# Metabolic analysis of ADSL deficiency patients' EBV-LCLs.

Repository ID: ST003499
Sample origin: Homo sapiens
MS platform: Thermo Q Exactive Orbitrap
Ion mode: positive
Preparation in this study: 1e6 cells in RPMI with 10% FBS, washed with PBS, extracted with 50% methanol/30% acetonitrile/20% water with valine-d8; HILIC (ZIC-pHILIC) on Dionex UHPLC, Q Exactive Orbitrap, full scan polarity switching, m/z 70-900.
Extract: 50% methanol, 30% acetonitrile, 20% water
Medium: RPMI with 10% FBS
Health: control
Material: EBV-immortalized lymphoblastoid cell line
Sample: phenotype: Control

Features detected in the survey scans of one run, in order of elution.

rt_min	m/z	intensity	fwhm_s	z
9.07	212.125	1.3e5	19	-
9.07	109.076	1.3e5	33	-
9.07	243.134	1.1e5	36	-
9.09	74.060	8.6e5	16	-
9.09	275.103	5.8e5	45	1
9.09	161.092	3.2e5	16	-
9.09	186.076	2.0e5	115	-
9.09	229.118	1.9e5	45	-
9.09	112.051	1.4e5	63	-
9.09	252.049	1.3e5	14	-
9.09	226.107	1.0e5	69	-
9.09	380.112	1.0e5	16	-
9.09	520.333	9.1e4	25	-
9.09	98.060	8.8e4	30	-
9.11	128.018	5.8e5	6	-
9.11	193.095	2.5e5	65	-
9.11	184.097	1.0e5	73	-
9.11	331.153	7.9e4	11	-
9.13	211.012	2.5e5	25	-
9.13	178.071	1.7e5	21	-
9.13	233.063	1.3e5	15	-
9.13	269.111	1.0e5	16	-
9.13	174.076	9.5e4	10	-
9.13	251.175	9.5e4	33	-
9.15	191.111	4.0e5	84	-
9.15	194.118	3.9e5	132	-
9.15	295.000	3.1e5	20	-
9.15	310.113	2.1e5	14	-
9.15	167.082	1.6e5	125	-
9.15	126.017	1.5e5	5	-
9.15	245.080	1.5e5	10	-
9.15	154.086	1.3e5	25	-
9.15	240.170	1.2e5	41	-
9.15	212.179	1.2e5	25	-
9.15	140.071	1.1e5	11	-
9.15	246.134	1.1e5	103	-
9.15	178.107	1.1e5	31	-
9.15	225.123	1.0e5	13	-
9.15	285.168	1.0e5	9	-
9.15	171.120	9.7e4	11	-
9.15	162.984	9.0e4	116	-
9.15	212.008	8.9e4	13	-
9.15	395.356	8.4e4	120	-
9.15	458.022	8.1e4	9	-
9.17	315.158	8.0e5	39	1
9.17	212.103	3.4e5	49	-
9.17	186.124	1.5e5	140	-
9.17	171.105	1.1e5	61	-
9.17	174.992	1.0e5	14	-
9.17	212.071	9.1e4	9	-
9.20	111.044	1.2e5	19	-
9.20	126.007	1.0e5	11	-
9.20	236.113	9.4e4	19	-
9.20	158.118	7.9e4	13	-
9.22	212.085	4.4e5	46	-
9.22	570.179	2.3e5	19	-
9.22	506.088	1.3e5	18	-
9.22	227.139	9.1e4	62	-
9.22	401.195	8.8e4	33	-
9.22	150.000	8.1e4	16	-
9.24	398.033	4.7e5	14	-
9.24	212.087	4.0e5	36	-
9.24	187.108	1.8e5	49	-
9.24	382.201	1.6e5	21	-
9.24	212.011	1.2e5	29	-
9.24	372.186	1.1e5	62	-
9.24	773.076	1.1e5	7	-
9.24	283.175	1.0e5	19	-
9.24	439.382	1.0e5	20	-
9.24	588.993	9.9e4	12	-
9.24	187.999	8.1e4	19	-
9.26	143.049	8.3e5	15	-
9.26	108.011	3.3e5	14	-
9.26	484.106	3.0e5	14	-
9.26	189.030	2.9e5	18	-
9.26	127.021	2.8e5	14	-
9.26	215.094	2.3e5	48	-
9.26	359.092	2.3e5	18	-
9.26	423.183	1.9e5	39	-
9.26	244.118	1.7e5	47	-
9.26	169.097	1.4e5	29	-
9.26	103.087	1.4e5	29	-
9.26	545.030	1.3e5	10	-
9.26	215.103	1.1e5	42	-
9.26	217.070	9.9e4	34	-
9.26	158.173	9.1e4	48	-
9.26	670.043	9.0e4	7	-
9.26	168.102	8.1e4	29	-
9.28	523.048	2.7e5	13	-
9.28	212.128	2.0e5	28	-
9.28	273.018	1.7e5	14	-
9.28	130.050	1.4e5	21	-
9.28	203.103	1.3e5	33	-
9.28	376.051	1.2e5	9	-
9.28	168.069	1.1e5	11	-
9.28	360.213	1.1e5	9	-
9.28	151.087	8.4e4	19	-
9.28	201.160	8.3e4	23	-
9.28	208.119	8.1e4	19	-
9.28	191.082	8.1e4	15	-
9.30	420.015	3.8e5	15	-
9.30	132.076	1.6e5	10	-
9.30	246.022	1.1e5	11	-
9.30	402.128	1.0e5	6	-
9.30	140.070	9.8e4	8	-
9.30	206.102	9.6e4	39	-
9.30	218.102	9.1e4	30	-
9.32	441.997	1.8e5	21	-
9.32	405.189	1.3e5	31	-
9.32	127.019	1.3e5	11	-
9.32	567.011	1.1e5	16	-
9.34	316.982	3.7e5	24	-
9.34	430.071	1.4e5	19	-
9.34	463.979	1.3e5	20	-
9.34	432.068	1.2e5	18	-
9.34	528.070	9.1e4	19	-
9.34	348.029	9.0e4	16	-
9.34	268.154	8.7e4	14	-
9.34	416.213	8.4e4	14	-
9.36	198.124	1.8e5	73	-
9.36	132.107	1.4e5	6	-
9.36	196.064	1.4e5	15	-
9.36	155.107	7.9e4	20	-
9.38	381.074	3.2e5	28	-
9.38	275.950	1.0e5	9	-
9.38	404.076	9.7e4	9	-
9.38	413.119	9.2e4	18	-
9.40	209.978	2.6e5	24	-
9.40	141.066	1.3e5	36	-
9.40	117.091	9.0e4	11	-
9.43	323.026	1.8e5	10	-
9.43	191.103	1.7e5	19	-
9.43	270.148	1.7e5	20	-
9.43	212.112	1.0e5	14	-
9.43	89.060	9.9e4	15	-
9.43	160.181	8.5e4	11	-
9.45	132.070	9.4e5	10	-
9.45	132.049	6.9e5	9	-
9.45	176.092	4.9e5	30	-
9.45	212.106	3.9e5	58	-
9.45	145.097	2.6e5	139	-
9.45	212.063	1.9e5	50	-
9.45	251.054	1.3e5	10	-
9.45	235.014	1.1e5	9	-
9.45	232.040	1.0e5	40	-
9.45	212.078	1.0e5	14	-
9.45	215.023	9.2e4	14	-
9.47	173.092	5.9e5	16	-
9.47	127.050	2.5e5	95	-
9.47	147.984	1.7e5	113	-
9.47	154.047	1.6e5	9	-
9.47	460.063	1.4e5	9	-
9.47	140.071	1.1e5	6	-
9.47	212.181	1.0e5	45	-
9.49	139.018	7.6e5	96	-
9.49	236.073	5.8e5	48	-
9.49	325.143	2.9e5	13	-
9.49	146.081	2.8e5	86	-
9.49	427.154	2.2e5	15	-
9.49	130.159	2.0e5	18	-
9.49	212.125	1.7e5	9	-
9.49	107.060	1.1e5	18	-
9.49	244.079	1.1e5	14	-
9.49	191.128	1.0e5	9	-
9.49	249.144	1.0e5	8	-
9.51	176.029	4.7e5	13	-
9.51	339.621	4.3e5	11	2
9.51	245.149	2.0e5	16	-
9.51	387.117	1.8e5	9	-
9.51	212.109	1.8e5	39	-
9.51	236.081	1.5e5	6	-
9.51	110.060	1.5e5	6	-
9.51	205.118	1.3e5	16	-
9.51	458.066	1.2e5	13	-
9.51	236.113	1.1e5	8	-
9.51	100.039	1.1e5	16	-
9.51	128.082	9.1e4	24	-
9.53	216.022	3.9e5	14	-
9.53	329.069	1.8e5	8	-
9.53	196.073	1.6e5	9	-
9.53	186.113	1.3e5	15	-
9.53	465.208	1.0e5	15	-
9.55	98.984	3.2e5	5	-
9.55	476.306	1.7e5	5	-
9.55	260.172	8.4e4	9	-
9.57	194.102	8.8e5	18	-
9.57	230.096	5.7e5	15	-
9.57	132.108	3.5e5	10	-
9.57	149.023	3.1e5	178	-
9.57	152.047	2.2e5	155	-
9.57	252.078	1.8e5	6	-
9.59	418.053	2.5e5	7	-
9.59	416.055	1.7e5	11	-
9.59	170.129	1.2e5	60	-
9.61	236.150	3.7e5	13	-
9.61	365.146	3.3e5	7	-
9.61	138.055	2.5e5	33	-
9.61	134.019	2.0e5	7	-
9.61	149.117	1.7e5	8	-
9.63	120.066	5.4e5	29	-
9.63	131.082	5.2e5	16	-
9.63	136.048	5.1e5	14	-
9.66	174.011	1.1e5	9	-
9.68	320.243	2.0e5	8	-
9.68	325.154	1.9e5	11	-
9.68	408.368	1.9e5	13	-
9.68	115.050	1.7e5	10	-
9.68	87.079	1.0e5	18	-
9.70	154.059	9.5e5	16	-
9.70	263.146	4.1e5	9	-
9.70	290.134	3.0e5	15	-
9.70	212.127	2.1e5	6	-
9.70	149.100	1.7e5	31	-
9.70	86.096	8.8e4	25	-
9.72	258.152	2.9e5	13	-
9.72	199.108	1.7e5	9	-
9.72	401.214	8.0e4	16	-
9.74	302.074	3.1e5	10	-
9.74	389.179	2.7e5	6	-
9.74	94.065	1.9e5	26	-
9.74	213.123	1.6e5	24	-
9.74	344.168	1.1e5	15	-
9.74	283.175	8.0e4	23	-
9.76	112.087	3.7e5	174	-
9.76	259.107	2.6e5	15	-
9.76	273.167	2.0e5	5	-
9.76	164.092	1.9e5	11	-
9.76	101.060	1.8e5	18	-
9.76	120.102	1.5e5	11	-
9.76	115.095	1.4e5	5	-
9.78	178.059	6.6e5	33	-
9.78	132.036	6.5e5	4	-
9.78	296.066	5.9e5	11	-
9.78	132.095	5.1e5	14	-
9.78	195.123	4.5e5	208	-
9.78	251.000	4.4e5	173	-
9.78	108.056	4.1e5	20	-
9.78	98.984	3.8e5	9	-
9.78	184.073	3.6e5	10	-
9.78	336.087	3.4e5	10	-
9.78	136.022	3.4e5	28	-
9.78	219.174	3.3e5	27	-
9.78	344.228	3.0e5	44	-
9.78	388.254	3.0e5	18	-
9.78	125.107	2.8e5	15	-
9.78	188.092	2.4e5	24	-
9.78	469.198	2.3e5	9	-
9.78	537.194	2.1e5	8	-
9.78	170.081	1.9e5	8	-
9.78	212.062	1.5e5	15	-
9.78	180.159	1.4e5	6	-
9.78	98.982	9.5e4	13	-
9.80	225.135	3.5e5	23	-
9.80	313.176	2.4e5	24	-
9.80	200.173	2.3e5	171	-
9.80	362.084	2.1e5	8	-
9.80	364.342	1.3e5	30	-
9.82	159.076	5.5e5	13	-
9.82	135.102	2.1e5	96	-
9.82	574.094	1.7e5	9	-
9.82	140.070	1.3e5	11	-
9.82	152.071	1.0e5	24	-
9.82	232.118	1.0e5	6	-
9.82	257.996	9.9e4	14	-
9.84	127.050	2.6e5	20	-
9.84	151.032	1.7e5	14	-
9.84	411.093	1.5e5	6	-
9.84	258.133	1.5e5	9	-
9.84	205.118	1.2e5	15	-
9.84	212.180	1.1e5	23	-
9.84	200.041	1.0e5	18	-
9.84	190.050	1.0e5	18	-
9.84	153.091	9.2e4	6	-
9.84	185.129	8.8e4	13	-
9.84	251.175	8.1e4	14	-
9.87	349.118	5.1e5	49	-
9.87	157.074	2.3e5	24	-
9.87	488.234	1.5e5	8	-
9.87	111.044	1.3e5	18	-
9.87	295.166	1.2e5	15	-
9.87	171.105	1.0e5	10	-
9.89	147.076	4.5e5	5	-
9.89	193.984	3.0e5	11	-
9.89	234.918	2.5e5	24	-
9.89	153.991	2.3e5	13	-
9.89	365.079	1.7e5	11	-
9.89	193.134	1.4e5	25	-
9.89	259.955	1.3e5	9	-
9.89	382.200	1.2e5	9	-
9.89	156.102	1.1e5	21	-
9.89	231.134	1.1e5	10	-
9.89	299.948	1.1e5	6	-
9.89	170.129	1.1e5	14	-
9.89	268.154	9.4e4	9	-
9.89	217.070	8.2e4	13	-
9.91	261.121	3.1e5	20	-
9.91	103.955	2.3e5	15	-
9.91	187.108	1.9e5	18	-
9.91	212.109	1.8e5	24	-
9.91	103.087	1.5e5	18	-
9.91	256.059	1.3e5	9	-
9.91	92.017	1.2e5	10	-
9.91	226.107	1.1e5	14	-
9.91	202.922	1.1e5	14	-
9.91	87.092	1.1e5	14	-
9.91	167.107	1.0e5	15	-
9.91	406.203	1.0e5	9	-
9.91	196.097	9.7e4	13	-
9.91	372.186	9.5e4	18	-
9.91	154.086	9.3e4	23	-
9.91	198.185	9.0e4	15	-
9.91	177.055	8.7e4	9	-
9.91	232.128	8.2e4	18	-
9.91	158.118	8.1e4	8	-
9.91	309.204	8.0e4	13	-
9.91	520.332	8.0e4	16	-
9.91	166.086	7.9e4	20	-
9.93	98.984	2.5e5	9	-
9.93	88.112	1.8e5	30	-
9.93	112.023	1.8e5	13	-
9.93	162.112	1.6e5	6	-
9.93	202.107	1.6e5	14	-
9.93	304.300	1.6e5	20	-
9.93	380.337	1.5e5	13	-
9.93	144.102	1.4e5	16	-
9.93	229.118	1.3e5	11	-
9.93	185.092	1.3e5	10	-
9.93	186.113	1.1e5	14	-
9.93	156.072	1.1e5	10	-
9.93	164.930	1.1e5	11	-
9.93	197.117	1.1e5	18	-
9.93	218.102	1.1e5	20	-
9.93	112.051	1.0e5	14	-
9.93	174.076	1.0e5	18	-
9.93	228.269	1.0e5	19	-
9.93	180.102	9.9e4	23	-
9.93	204.123	9.8e4	13	-
9.93	130.123	9.2e4	16	-
9.93	118.090	8.9e4	10	-
9.93	226.068	8.9e4	15	-
9.93	203.103	8.8e4	18	-
9.93	401.247	8.4e4	10	-
9.93	280.164	8.4e4	16	-
9.93	243.134	8.3e4	14	-
9.93	112.076	8.2e4	16	-
9.93	212.076	8.2e4	15	-
9.93	126.091	8.2e4	9	-
9.93	269.111	8.0e4	9	-
9.95	111.055	4.5e5	39	-
9.95	212.087	3.2e5	8	-
9.95	168.946	2.3e5	25	-
9.95	191.128	1.2e5	15	-
9.95	274.910	9.8e4	6	-
9.95	217.118	8.7e4	13	-
9.95	342.202	8.7e4	11	-
9.95	236.113	8.6e4	9	-
9.95	240.170	7.9e4	13	-
9.97	172.110	1.1e5	6	-
9.97	72.081	1.1e5	23	-
9.97	168.065	9.5e4	15	-
9.97	175.108	9.1e4	8	-
9.97	306.181	8.1e4	15	-
9.97	105.954	8.0e4	9	-
9.99	375.198	1.7e5	10	-
9.99	212.065	1.7e5	11	-
9.99	174.112	1.3e5	21	-
9.99	163.054	1.1e5	13	-
9.99	169.097	1.0e5	18	-
9.99	89.060	9.2e4	11	-
9.99	107.070	9.0e4	21	-
9.99	171.105	8.7e4	6	-
9.99	239.089	8.5e4	8	-
9.99	250.988	8.1e4	16	-
10.01	145.134	1.4e5	19	-
10.01	89.071	1.3e5	9	-
10.01	170.118	1.3e5	15	-
10.01	232.041	1.0e5	6	-
10.01	113.071	9.8e4	16	-
10.03	275.104	4.4e5	26	-
10.03	171.061	2.7e5	7	-
10.03	239.148	2.1e5	27	-
10.03	143.118	1.9e5	18	-
10.03	248.035	1.8e5	16	-
10.03	231.033	1.7e5	6	-
10.03	192.040	1.6e5	14	-
10.03	253.015	1.5e5	6	-
10.03	271.166	1.2e5	25	-
10.03	125.084	1.1e5	11	-
10.03	149.117	1.1e5	20	-
10.03	181.122	1.0e5	13	-
10.05	139.018	8.9e5	33	-
10.05	157.097	3.3e5	173	-
10.05	213.022	3.1e5	6	-
10.05	217.130	2.9e5	10	-
10.05	344.034	2.5e5	21	-
10.05	252.048	1.5e5	5	-
10.05	288.225	1.4e5	25	-
10.05	254.140	1.3e5	7	-
10.08	427.154	1.9e5	8	-
10.08	367.165	1.7e5	19	-
